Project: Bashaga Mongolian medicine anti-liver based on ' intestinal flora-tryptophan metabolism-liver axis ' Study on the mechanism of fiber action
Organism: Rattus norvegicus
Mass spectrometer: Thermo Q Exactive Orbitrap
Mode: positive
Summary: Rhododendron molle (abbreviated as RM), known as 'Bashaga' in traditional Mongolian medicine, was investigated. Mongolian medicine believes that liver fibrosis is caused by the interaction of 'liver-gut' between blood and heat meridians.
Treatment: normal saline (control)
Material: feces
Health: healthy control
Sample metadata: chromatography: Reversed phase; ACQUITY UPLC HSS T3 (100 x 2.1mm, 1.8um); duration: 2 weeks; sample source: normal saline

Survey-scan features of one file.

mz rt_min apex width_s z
281.1386 3.64 2.6e5 27 -
153.0550 3.64 2.4e5 40 -
494.3113 3.67 1.8e6 11 1
321.1813 3.67 1.5e6 9 -
219.1382 3.67 1.4e6 38 -
251.2009 3.67 1.2e6 11 -
466.3287 3.67 9.6e5 9 -
476.3011 3.67 9.2e5 9 -
413.2517 3.67 7.6e5 21 -
445.2953 3.67 7.2e5 62 -
265.1802 3.67 7.0e5 23 -
331.2271 3.67 6.8e5 36 -
376.2122 3.67 5.7e5 11 -
399.2726 3.67 5.4e5 26 -
243.1210 3.67 5.2e5 9 -
341.1953 3.67 5.0e5 23 -
467.2765 3.67 4.8e5 13 -
219.1746 3.67 4.7e5 39 -
323.1853 3.67 4.5e5 49 -
421.3065 3.67 4.3e5 22 -
463.3055 3.67 4.2e5 47 -
339.1797 3.67 4.2e5 32 -
263.1282 3.67 3.9e5 13 -
465.3215 3.67 3.6e5 34 -
407.2062 3.67 3.6e5 24 -
167.0706 3.67 3.5e5 55 -
469.2936 3.67 3.4e5 41 -
425.2157 3.67 3.2e5 24 -
201.1277 3.67 2.7e5 47 -
473.2902 3.67 2.7e5 78 -
415.2681 3.67 2.6e5 17 -
209.0813 3.67 2.3e5 28 -
455.2798 3.67 2.1e5 22 -
169.1226 3.67 2.1e5 24 -
279.1957 3.67 2.1e5 13 -
357.2066 3.67 2.1e5 15 -
129.0703 3.67 1.9e5 17 -
291.1958 3.71 1.9e6 45 -
327.2169 3.71 1.6e6 19 -
517.3288 3.71 1.1e6 15 1
335.2220 3.71 9.5e5 34 -
359.2697 3.71 9.2e5 13 -
269.2115 3.71 9.0e5 11 -
411.2360 3.71 8.8e5 22 -
419.2915 3.71 7.5e5 11 -
323.2584 3.71 6.9e5 26 -
305.2477 3.71 5.5e5 45 -
305.1754 3.71 3.9e5 34 -
268.1548 3.71 3.8e5 13 -
297.2217 3.71 3.8e5 19 -
409.2204 3.71 3.2e5 60 -
565.3719 3.71 2.9e5 17 -
627.3392 3.71 2.4e5 17 -
319.1907 3.71 2.4e5 35 -
169.0863 3.71 2.1e5 15 -
480.3177 3.75 1.8e6 9 -
432.2421 3.75 1.7e6 19 1
541.3491 3.75 1.1e6 9 -
403.3535 3.75 8.1e5 13 -
321.1696 3.75 5.6e5 13 -
391.2098 3.75 5.1e5 45 -
430.2260 3.75 4.3e5 15 -
405.1913 3.75 4.3e5 13 -
363.3110 3.75 4.0e5 17 -
433.2206 3.75 3.9e5 34 -
109.1017 3.75 3.7e5 94 -
393.2260 3.75 3.6e5 65 -
563.3558 3.75 3.4e5 30 -
505.3156 3.75 3.4e5 54 -
385.2928 3.75 3.3e5 9 -
379.2119 3.75 3.3e5 13 -
461.2896 3.75 3.2e5 71 -
363.1795 3.75 3.0e5 22 -
261.1852 3.75 2.8e5 73 -
503.2998 3.75 2.8e5 9 -
337.2008 3.75 2.6e5 43 -
357.2634 3.75 2.4e5 34 -
451.2820 3.75 2.1e5 13 -
239.1281 3.78 1.2e6 9 -
281.1751 3.78 6.8e5 43 -
423.2759 3.78 6.5e5 26 -
221.1175 3.78 5.4e5 11 -
263.1645 3.78 5.1e5 60 -
203.1069 3.78 4.6e5 15 -
456.2593 3.78 2.5e5 9 -
405.2641 3.82 1.8e6 22 1
387.2533 3.82 1.6e6 28 1
255.0655 3.82 1.3e6 9 -
366.0775 3.82 8.2e5 9 -
267.1957 3.82 6.5e5 24 -
351.2320 3.82 6.3e5 17 -
369.2425 3.82 6.3e5 52 -
346.1654 3.82 5.1e5 11 -
345.3003 3.82 4.3e5 19 -
271.2060 3.82 4.0e5 47 -
261.1489 3.82 3.5e5 56 -
439.2844 3.82 3.0e5 54 -
114.0739 3.82 3.0e5 19 -
475.3421 3.82 2.8e5 15 -
357.2427 3.82 2.8e5 24 -
309.1700 3.82 2.7e5 22 -
416.3231 3.82 2.5e5 15 -
275.1645 3.82 2.4e5 17 -
561.3404 3.82 2.1e5 43 -
269.1903 3.82 2.0e5 17 -
375.3221 3.85 1.9e6 15 1
139.1120 3.85 6.7e5 9 -
273.1852 3.85 6.2e5 41 -
315.1959 3.85 5.5e5 36 -
341.2477 3.85 5.1e5 13 -
409.3103 3.85 5.0e5 15 -
441.3000 3.85 4.6e5 30 -
331.1907 3.85 3.8e5 51 -
263.2008 3.85 2.8e5 24 -
295.1909 3.85 2.6e5 11 -
190.0502 3.89 2.0e6 9 -
239.1645 3.89 1.6e6 11 -
221.1539 3.89 1.5e6 43 -
333.2426 3.89 1.4e6 11 -
333.2063 3.89 1.2e6 32 1
429.3003 3.89 1.1e6 37 1
609.3282 3.89 1.1e6 9 -
455.3157 3.89 1.1e6 22 1
412.3060 3.89 9.3e5 9 -
447.3111 3.89 9.2e5 43 -
879.3803 3.89 8.7e5 13 -
349.2012 3.89 8.0e5 30 -
257.1748 3.89 8.0e5 11 -
297.1690 3.89 7.4e5 39 -
359.2583 3.89 7.2e5 11 -
425.2513 3.89 6.8e5 13 -
341.2694 3.89 5.2e5 32 -
377.2688 3.89 4.6e5 13 -
406.3796 3.89 4.2e5 9 -
212.1283 3.89 3.6e5 19 -
414.2315 3.89 3.4e5 17 -
403.2841 3.89 2.2e5 17 -
259.1694 3.89 2.1e5 37 -
440.1944 3.93 1.3e6 9 2
384.2384 3.93 9.4e5 15 -
326.1963 3.93 6.6e5 15 -
295.1530 3.93 6.4e5 36 -
299.2372 3.93 6.1e5 17 -
181.0861 3.93 5.4e5 17 -
469.3318 3.93 4.6e5 37 -
423.2893 3.93 4.4e5 22 -
453.3360 3.93 4.0e5 41 -
305.1861 3.96 1.6e6 13 -
201.2308 3.96 9.4e5 7 -
373.3060 3.96 7.2e5 15 -
443.2795 3.96 5.2e5 47 -
293.1859 3.96 5.2e5 19 -
317.2478 3.96 4.9e5 11 -
477.3217 3.96 4.4e5 32 -
367.2485 3.96 4.2e5 55 -
363.3007 4.00 2.1e6 19 -
407.2795 4.00 2.0e6 11 1
403.2482 4.00 1.4e6 19 1
329.2322 4.00 1.1e6 11 -
613.3591 4.00 7.5e5 15 -
449.3268 4.00 5.6e5 37 -
369.2634 4.00 4.1e5 11 -
257.1900 4.00 3.3e5 17 -
363.2531 4.03 1.9e6 9 1
408.3950 4.03 1.7e6 9 -
413.3051 4.03 1.6e6 13 1
473.3265 4.03 1.4e6 17 -
417.2636 4.03 1.1e6 13 -
431.3162 4.03 1.1e6 49 1
137.0599 4.03 7.8e5 15 -
427.2843 4.03 7.1e5 13 1
397.2568 4.03 6.6e5 45 -
347.2218 4.03 6.4e5 19 -
307.2631 4.03 6.2e5 11 -
471.3473 4.03 6.1e5 15 -
287.2007 4.03 5.5e5 24 -
385.2379 4.03 5.2e5 32 -
447.2731 4.03 3.3e5 28 -
549.3766 4.03 3.2e5 34 -
291.1589 4.03 2.7e5 19 -
491.3003 4.03 2.3e5 32 -
501.2832 4.03 2.2e5 22 -
112.9673 4.03 2.1e5 28 -
435.2739 4.03 2.0e5 17 -
414.3216 4.07 1.3e6 11 -
277.1436 4.07 1.1e6 13 -
110.5222 4.07 1.1e6 15 -
321.2427 4.07 8.9e5 54 -
351.2164 4.07 8.9e5 64 -
339.2532 4.07 8.2e5 41 1
399.2532 4.07 5.7e5 13 -
412.1968 4.07 5.7e5 9 -
457.2564 4.07 5.1e5 9 -
359.2218 4.07 3.5e5 26 -
361.2376 4.07 3.4e5 50 -
299.2008 4.07 3.2e5 73 -
383.2581 4.07 2.8e5 45 -
417.2499 4.07 2.6e5 17 -
411.3260 4.07 2.3e5 9 -
161.0964 4.07 2.3e5 30 -
515.2990 4.07 2.2e5 15 -
367.3322 4.10 1.8e6 9 -
195.1384 4.10 9.4e5 19 -
384.2593 4.10 8.3e5 7 -
245.1537 4.10 5.4e5 11 -
275.0915 4.10 5.3e5 11 -
433.3320 4.10 4.9e5 26 -
472.3495 4.10 4.1e5 15 -
421.2585 4.10 3.9e5 47 -
407.2946 4.10 3.5e5 9 -
419.2791 4.10 2.9e5 24 -
295.1903 4.10 2.3e5 19 -
278.1963 4.10 2.3e5 11 -
357.2793 4.10 2.2e5 9 -
467.3157 4.10 2.1e5 39 -
297.2425 4.14 2.0e6 9 -
246.0585 4.14 1.9e6 9 -
150.0916 4.14 1.8e6 9 -
214.2531 4.14 1.1e6 11 -
439.3574 4.14 7.3e5 13 -
199.9756 4.14 2.9e5 97 -
347.3059 4.18 2.1e6 9 1
111.5223 4.18 4.8e5 75 -
611.3435 4.18 2.9e5 9 -
166.9910 4.18 2.6e5 71 -
302.2328 4.21 8.9e5 9 -
379.2464 4.21 6.4e5 15 -
475.3059 4.21 3.2e5 62 -
359.2696 4.21 2.7e5 15 -
143.1069 4.21 2.1e5 11 -
277.2164 4.25 2.0e6 26 1
229.1437 4.25 6.7e5 11 -
147.0442 4.25 4.6e5 11 -
323.2220 4.25 3.9e5 15 -
165.1276 4.25 3.8e5 15 -
223.1695 4.25 3.2e5 30 -
385.2740 4.25 3.0e5 28 -
381.2260 4.25 3.0e5 37 -
305.2113 4.25 2.6e5 49 -
113.0350 4.25 2.1e5 191 -
409.2739 4.25 2.0e5 17 -
365.3166 4.28 2.3e6 11 1
267.1957 4.28 1.5e6 9 -
325.1995 4.28 1.3e6 9 -
267.1593 4.28 1.2e6 11 -
337.2375 4.28 1.1e6 56 1
416.2466 4.28 1.1e6 30 -
415.3211 4.28 1.0e6 17 1
123.0444 4.28 9.3e5 9 -
315.2321 4.28 8.9e5 11 -
395.2410 4.28 7.6e5 19 -
293.6506 4.28 7.5e5 9 -
491.3357 4.28 6.1e5 11 -
349.2377 4.28 5.9e5 11 -
487.3049 4.28 5.6e5 19 -
285.2063 4.28 5.2e5 9 -
457.2951 4.28 5.2e5 30 -
547.3609 4.28 4.9e5 41 -
453.3002 4.28 4.8e5 19 -
207.0653 4.28 4.7e5 11 -
501.3205 4.28 4.1e5 32 -
313.2163 4.28 4.0e5 13 -
354.2639 4.28 3.5e5 17 -
412.2355 4.28 3.4e5 13 -
270.0662 4.28 3.4e5 9 -
289.2163 4.28 3.2e5 24 -
388.2567 4.28 3.2e5 21 -
419.2421 4.28 3.1e5 60 -
375.2164 4.28 3.0e5 56 -
486.3286 4.28 2.8e5 13 -
383.2415 4.28 2.7e5 24 -
107.0496 4.28 2.6e5 9 -
549.3409 4.28 2.5e5 24 -
445.2573 4.28 2.3e5 24 -
271.2058 4.28 2.3e5 39 -
503.2995 4.28 2.3e5 41 -
273.2216 4.28 2.3e5 21 -
231.1746 4.28 2.1e5 19 -
343.2272 4.28 1.9e5 21 -
547.3251 4.28 1.9e5 65 -
353.1951 4.28 1.8e5 26 -
455.2797 4.28 1.6e5 50 -
105.0704 4.28 1.5e5 24 -
311.1852 4.28 1.5e5 11 -
429.1183 4.32 2.2e6 9 -
383.3271 4.32 2.2e6 9 -
285.6646 4.32 1.5e6 9 2
443.3160 4.32 1.5e6 15 1
337.2526 4.32 1.5e6 9 -
489.3209 4.32 1.4e6 17 1
277.1436 4.32 1.3e6 9 -
257.2265 4.32 1.3e6 9 -
469.1108 4.32 1.3e6 6 -
471.3109 4.32 1.2e6 17 1
133.0650 4.32 8.2e5 11 -
260.2586 4.32 7.4e5 9 -
442.2802 4.32 4.8e5 15 -
343.2633 4.32 4.5e5 11 -
263.1067 4.32 4.3e5 11 -
470.2759 4.32 3.6e5 13 1
422.2902 4.32 2.6e5 11 -
269.1902 4.32 1.6e5 13 -
285.2215 4.32 1.5e5 11 -
425.3051 4.36 7.9e5 15 1
503.3368 4.36 3.7e5 24 -
180.9900 4.36 2.0e5 82 -
115.0952 4.36 1.5e5 56 -
943.5260 4.39 2.1e6 11 1
250.1122 4.39 1.5e6 9 -
209.0810 4.39 1.2e6 9 -
439.3204 4.39 9.9e5 15 -
441.3730 4.39 8.4e5 9 -
427.2672 4.39 7.1e5 11 -
411.3262 4.39 6.4e5 9 -
144.1385 4.39 5.9e5 9 -
459.3107 4.39 5.5e5 56 -
324.1805 4.39 1.6e5 9 -
151.0756 4.43 1.4e6 9 -
247.1331 4.43 9.2e5 9 -
441.3369 4.43 8.9e5 24 1
403.3532 4.43 7.6e5 9 -
461.3265 4.43 6.2e5 69 -
459.3476 4.43 5.9e5 22 1
136.0218 4.43 5.0e5 15 -
403.2844 4.43 4.5e5 15 -
186.2219 4.43 4.4e5 9 -
203.1280 4.43 1.8e5 13 -
217.1954 4.43 1.6e5 17 -
529.3150 4.43 1.3e5 17 -
333.2637 4.46 1.3e6 13 1
227.1643 4.46 1.3e6 6 -
371.1061 4.46 8.9e5 6 -
411.3588 4.46 7.3e5 9 -
316.2849 4.46 7.1e5 9 -
885.2423 4.46 6.4e5 9 -
213.1487 4.46 4.4e5 11 -
470.2393 4.46 3.8e5 9 -
261.2215 4.46 3.6e5 15 -
243.1381 4.46 3.4e5 11 -
557.1656 4.46 3.1e5 9 -
377.2321 4.46 2.7e5 78 -
478.3382 4.46 2.6e5 13 -
125.0964 4.46 2.4e5 32 -
193.1590 4.46 1.4e5 15 -
107.0861 4.46 1.4e5 13 -
371.2201 4.46 1.4e5 11 -
442.3016 4.50 2.3e6 11 -
358.1685 4.50 2.2e6 9 -
315.2532 4.50 1.7e6 13 1
347.2583 4.50 1.4e6 13 -
355.2956 4.50 1.3e6 9 -
373.3063 4.50 8.9e5 9 -
119.0860 4.50 8.1e5 11 -
255.2109 4.50 5.9e5 13 -
303.1706 4.50 5.2e5 11 -
325.2739 4.50 5.2e5 15 -
383.2771 4.50 5.0e5 11 -
311.2367 4.50 3.8e5 19 -
387.1831 4.50 3.6e5 15 -
231.1593 4.50 3.2e5 9 -
122.0604 4.50 1.8e5 72 -
259.0968 4.53 2.2e6 9 -
244.2638 4.53 1.4e6 9 -
457.3317 4.53 1.3e6 19 -
482.3306 4.53 1.2e6 9 1
272.2586 4.53 9.4e5 11 -
349.3216 4.53 7.2e5 9 -
289.2528 4.53 5.8e5 11 -
323.1839 4.53 5.4e5 11 -
447.2571 4.53 3.7e5 9 -
425.2742 4.53 3.5e5 11 -
311.2945 4.53 3.4e5 11 -
237.1852 4.53 3.0e5 9 -
209.1176 4.53 2.3e5 17 -
415.2844 4.53 2.1e5 52 -
399.2530 4.53 1.9e5 11 -
430.3039 4.53 1.8e5 20 -
347.1850 4.53 1.7e5 13 -
365.2673 4.53 1.6e5 15 -
271.1154 4.57 1.4e6 9 -
266.1600 4.57 6.2e5 9 -
249.1335 4.57 3.6e5 11 -
480.3155 4.57 3.2e5 11 -
354.2498 4.57 2.4e5 13 -
341.2478 4.57 1.9e5 11 -
114.0918 4.61 1.8e6 87 -
427.3213 4.61 1.3e6 11 1
423.3625 4.61 1.2e6 11 1
441.3732 4.61 9.7e5 11 1
258.2430 4.61 7.2e5 13 -
363.2168 4.61 6.5e5 13 -
833.4657 4.61 4.5e5 7 -
599.3943 4.61 4.0e5 9 1
630.3329 4.61 3.5e5 13 -
456.3190 4.61 2.5e5 30 -
635.2868 4.61 2.3e5 11 -
130.5336 4.61 2.0e5 41 -
432.3196 4.61 1.8e5 41 -
528.3174 4.61 1.7e5 13 -
321.1685 4.61 1.6e5 43 -
